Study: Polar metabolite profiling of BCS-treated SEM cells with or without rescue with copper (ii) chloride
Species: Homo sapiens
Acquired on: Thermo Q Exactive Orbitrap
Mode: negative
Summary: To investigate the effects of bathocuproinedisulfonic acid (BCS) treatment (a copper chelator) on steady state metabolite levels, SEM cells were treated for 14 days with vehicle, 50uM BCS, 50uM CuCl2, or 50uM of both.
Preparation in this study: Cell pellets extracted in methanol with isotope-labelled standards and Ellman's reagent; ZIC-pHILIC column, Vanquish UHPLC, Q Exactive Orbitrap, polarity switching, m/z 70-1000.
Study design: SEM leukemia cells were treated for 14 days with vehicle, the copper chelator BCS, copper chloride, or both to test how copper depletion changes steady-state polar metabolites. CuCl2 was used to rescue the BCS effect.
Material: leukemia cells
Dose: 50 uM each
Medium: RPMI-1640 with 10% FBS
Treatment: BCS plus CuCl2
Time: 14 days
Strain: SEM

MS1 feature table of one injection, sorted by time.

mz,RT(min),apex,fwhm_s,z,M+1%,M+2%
446.971,3.13,3.0e5,39,1,22,-
200.002,3.13,2.6e5,58,-,-,-
139.051,3.13,2.5e5,31,-,-,-
199.025,3.13,1.9e5,21,-,-,-
117.056,3.13,1.8e5,27,-,-,-
298.914,3.13,1.4e5,43,-,-,-
170.995,3.13,1.1e5,7,-,-,-
126.968,3.15,1.1e6,12,-,-,-
193.062,3.15,1.4e5,13,-,-,-
211.061,3.18,6.1e5,13,-,-,-
170.046,3.18,3.3e5,13,-,-,-
111.005,3.18,2.8e5,10,-,-,-
742.956,3.18,2.7e5,18,-,-,-
159.066,3.18,1.8e5,18,-,-,-
157.051,3.18,1.7e5,69,-,-,-
149.010,3.18,1.4e5,49,-,-,-
229.035,3.18,1.1e5,21,-,-,-
184.991,3.18,1.1e5,22,-,-,-
144.030,3.18,1.1e5,7,-,-,-
116.080,3.18,1.0e5,22,-,-,-
122.991,3.20,1.5e6,7,-,-,-
287.041,3.20,4.3e5,16,1,17,-
179.995,3.20,4.1e5,52,-,-,-
100.986,3.20,1.6e5,63,-,-,-
139.040,3.20,1.3e5,12,-,-,-
269.030,3.20,1.3e5,22,-,-,-
447.014,3.20,1.3e5,7,-,-,-
283.046,3.20,1.3e5,18,-,-,-
103.040,3.20,1.2e5,30,-,-,-
161.046,3.20,1.2e5,7,-,-,-
480.891,3.23,3.4e5,21,1,19,-
267.028,3.23,1.9e5,34,-,-,-
131.035,3.23,1.8e5,21,-,-,-
348.978,3.23,1.6e5,22,-,-,-
285.025,3.23,1.4e5,12,-,-,-
346.981,3.23,1.2e5,19,-,-,-
458.961,3.24,1.2e5,18,-,-,-
223.025,3.25,2.1e6,18,-,-,-
182.010,3.25,2.1e5,15,-,-,-
126.020,3.25,1.8e5,12,-,-,-
243.051,3.25,1.8e5,22,-,-,-
108.996,3.25,1.6e5,22,-,-,-
239.060,3.25,1.6e5,44,-,-,-
371.065,3.25,1.4e5,69,-,-,-
204.977,3.25,1.3e5,12,-,-,-
426.709,3.25,1.3e5,5,-,-,-
265.164,3.25,1.1e5,4,-,-,-
167.994,3.27,1.5e6,12,-,-,-
204.981,3.27,7.0e5,16,-,-,-
166.999,3.27,4.8e5,19,-,-,-
257.030,3.27,4.1e5,19,-,-,-
363.108,3.27,2.4e5,34,-,-,-
185.046,3.27,2.0e5,16,-,-,-
321.965,3.27,1.9e5,10,-,-,-
127.004,3.27,1.8e5,19,-,-,-
370.973,3.27,1.7e5,13,-,-,-
488.911,3.27,1.2e5,12,-,-,-
378.987,3.27,1.1e5,5,-,-,-
290.979,3.30,3.7e5,25,-,-,-
186.004,3.30,2.9e5,12,-,-,-
264.160,3.30,2.8e5,108,-,-,-
170.009,3.30,2.3e5,18,-,-,-
253.035,3.30,2.1e5,15,-,-,-
166.016,3.30,1.7e5,60,-,-,-
187.061,3.30,1.2e5,7,-,-,-
370.929,3.30,1.1e5,16,-,-,-
319.970,3.32,1.6e6,18,1,15,-
458.977,3.32,1.8e5,27,-,-,-
216.933,3.32,4.7e5,29,-,-,-
171.030,3.32,3.9e5,13,-,-,-
184.979,3.32,2.3e5,10,-,-,-
584.910,3.32,2.1e5,14,-,-,-
404.930,3.32,1.7e5,22,-,-,-
96.960,3.32,1.2e5,7,-,-,-
322.980,3.34,2.9e5,12,-,-,-
91.022,3.35,2.0e6,40,-,-,-
89.024,3.35,1.1e6,21,-,-,-
135.945,3.35,8.5e5,34,-,-,-
135.030,3.35,4.5e5,12,-,-,-
99.009,3.35,3.7e5,12,-,-,-
168.030,3.35,3.6e5,25,-,-,-
112.987,3.35,2.9e5,6,-,-,-
194.989,3.35,2.4e5,12,-,-,-
71.014,3.35,1.9e5,7,-,-,-
181.051,3.35,1.7e5,15,-,-,-
553.940,3.35,1.6e5,11,-,-,-
130.993,3.35,1.6e5,28,-,-,-
275.041,3.35,1.5e5,19,-,-,-
117.019,3.37,7.3e5,15,-,-,-
426.961,3.37,6.1e5,9,-,-,-
453.991,3.37,5.6e5,16,-,-,-
179.035,3.37,4.8e5,13,-,-,-
161.009,3.37,4.5e5,12,-,-,-
123.986,3.37,3.5e5,10,-,-,-
224.028,3.37,2.7e5,19,-,-,-
464.893,3.37,1.9e5,17,-,-,-
227.997,3.37,1.8e5,12,-,-,-
375.939,3.37,1.6e5,12,-,-,-
177.092,3.37,1.4e5,25,-,-,-
127.076,3.37,1.3e5,6,-,-,-
552.934,3.39,7.8e5,13,-,-,-
209.009,3.40,2.7e5,15,-,-,-
184.969,3.40,2.6e5,9,-,-,-
154.015,3.40,2.0e5,27,-,-,-
213.963,3.40,1.8e5,12,-,-,-
127.004,3.40,1.5e5,7,-,-,-
638.028,3.40,1.4e5,10,-,-,-
191.017,3.40,1.3e5,7,-,-,-
427.185,3.42,3.2e5,5,-,-,-
554.934,3.42,1.9e5,10,-,-,-
461.907,3.42,1.1e6,46,-,-,-
76.970,3.42,4.5e5,107,-,-,-
908.839,3.42,3.5e5,9,-,-,-
153.988,3.42,3.3e5,7,-,-,-
888.856,3.42,2.9e5,18,-,-,-
94.996,3.42,2.5e5,13,-,-,-
125.024,3.42,1.5e5,9,-,-,-
94.990,3.42,1.1e5,6,-,-,-
251.020,3.44,5.7e5,16,-,-,-
427.033,3.44,3.2e5,7,-,-,-
449.922,3.44,1.5e5,16,-,-,-
393.987,3.44,1.4e5,33,-,-,-
383.944,3.44,1.1e5,7,-,-,-
168.999,3.45,9.7e5,13,-,-,-
878.867,3.45,3.6e5,12,-,-,-
213.041,3.45,3.3e5,16,-,-,-
262.018,3.45,2.5e5,13,-,-,-
109.041,3.45,2.2e5,13,-,-,-
145.051,3.45,2.0e5,71,-,-,-
157.051,3.45,1.5e5,7,-,-,-
450.915,3.45,1.4e5,16,-,-,-
108.996,3.45,1.2e5,9,-,-,-
220.147,3.45,1.2e5,12,-,-,-
427.171,3.47,6.0e5,13,1,24,-
448.919,3.47,8.5e5,22,-,-,-
382.973,3.47,5.9e5,24,-,-,-
152.983,3.47,4.2e5,12,-,-,-
184.969,3.47,3.3e5,7,-,-,-
858.883,3.47,2.9e5,9,-,-,-
887.861,3.47,2.7e5,16,-,-,-
211.025,3.47,1.7e5,6,-,-,-
239.020,3.47,1.7e5,4,-,-,-
380.976,3.47,1.4e5,9,-,-,-
288.015,3.47,1.3e5,6,-,-,-
876.870,3.49,1.1e6,15,1,27,-
113.960,3.49,5.1e5,13,-,-,-
462.900,3.49,4.6e5,38,-,-,-
121.041,3.49,3.0e5,7,-,-,-
400.949,3.49,2.7e5,6,-,-,-
127.968,3.49,2.4e5,9,-,-,-
138.002,3.49,1.9e5,9,-,-,-
544.966,3.49,1.6e5,4,-,-,-
185.028,3.49,1.6e5,13,-,-,-
79.019,3.49,1.2e5,6,-,-,-
426.985,3.51,1.1e6,26,-,-,-
886.860,3.52,9.5e5,19,-,-,-
221.009,3.52,4.4e5,6,-,-,-
184.952,3.52,4.1e5,9,-,-,-
153.988,3.52,4.0e5,6,-,-,-
167.035,3.52,1.9e5,12,-,-,-
293.967,3.54,1.9e6,39,-,-,-
192.030,3.54,1.1e6,34,-,-,-
392.986,3.54,8.3e5,46,-,-,-
87.045,3.54,7.0e5,73,-,-,-
101.024,3.54,6.3e5,13,-,-,-
169.988,3.54,3.3e5,13,-,-,-
526.861,3.54,3.1e5,15,-,-,-
177.997,3.54,2.3e5,19,-,-,-
116.964,3.54,2.0e5,6,-,-,-
143.958,3.54,1.9e5,15,-,-,-
166.016,3.54,1.3e5,7,-,-,-
426.877,3.56,1.7e6,32,-,-,-
106.736,3.57,7.2e5,26,-,-,-
111.986,3.57,5.1e5,9,-,-,-
140.971,3.57,2.5e5,7,-,-,-
152.939,3.57,2.2e5,13,-,-,-
94.990,3.57,2.2e5,6,-,-,-
235.170,3.57,1.4e5,6,-,-,-
520.963,3.59,4.7e5,13,-,-,-
340.953,3.59,2.1e6,29,-,-,-
294.960,3.59,2.1e6,32,1,14,-
135.986,3.59,2.0e6,16,-,-,-
430.930,3.59,1.8e6,34,-,-,-
152.984,3.59,8.7e5,10,-,-,-
199.948,3.59,4.3e5,18,-,-,-
299.041,3.59,3.7e5,11,-,-,-
87.009,3.59,2.9e5,7,-,-,-
414.920,3.59,2.2e5,15,-,-,-
263.954,3.59,2.0e5,6,-,-,-
137.007,3.59,2.0e5,6,-,-,-
153.039,3.59,1.8e5,10,-,-,-
335.946,3.61,2.7e5,15,-,-,-
151.963,3.62,1.1e6,32,-,-,-
153.988,3.62,7.8e5,6,-,-,-
94.995,3.62,4.1e5,12,-,-,-
187.948,3.62,3.0e5,13,-,-,-
431.257,3.62,3.0e5,6,-,-,-
124.012,3.62,2.9e5,15,-,-,-
136.994,3.62,2.9e5,26,-,-,-
426.998,3.64,1.9e6,22,-,-,-
